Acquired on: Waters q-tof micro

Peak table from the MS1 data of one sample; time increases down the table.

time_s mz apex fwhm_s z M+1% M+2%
33 132.077 9.4e3 1 - - -
33 277.062 2.4e3 2 - - -
33 261.088 2.4e3 3 - - -
33 116.071 5.9e3 4 - - -
33 258.112 4.7e3 3 - - -
33 241.155 2.3e3 3 - - -
34 162.113 3.3e3 4 - - -
34 265.114 1.9e3 2 - - -
34 232.155 5.4e3 3 - - -
34 144.048 3.5e3 2 1 9 -
34 131.119 2.4e3 2 - - -
34 122.072 6.8e3 2 - - -
34 283.175 2.4e3 3 - - -
34 327.204 1.5e3 2 1 22 -
34 365.155 1.5e3 2 - - -
34 277.105 3.8e3 2 1 13 -
34 321.131 3.4e3 2 - - -
34 261.132 2.8e3 2 - - -
34 187.097 2.2e3 2 - - -
34 146.117 2.1e3 3 - - -
34 298.101 1.7e3 1 - - -
34 156.043 1.7e3 2 - - -
34 154.141 1.4e3 2 - - -
34 202.180 6.2e3 2 1 12 -
35 152.071 2.8e3 3 - - -
35 239.150 2.7e3 3 - - -
35 133.086 2.4e3 3 - - -
35 170.082 1.7e3 2 - - -
35 296.067 1.6e3 3 - - -
35 136.062 1.5e3 3 - - -
35 155.155 1.4e3 2 - - -
35 86.096 1.6e3 1 - - -
35 130.086 1.5e3 3 - - -
35 187.095 1.4e3 2 - - -
35 132.102 1.8e3 3 1 18 -
36 585.374 4.3e3 2 1 26 -
37 120.081 3.3e3 5 1 11 -
37 243.683 2.2e3 2 - - -
37 302.196 3.5e3 4 - - -
37 193.139 4.2e3 3 2 21 -
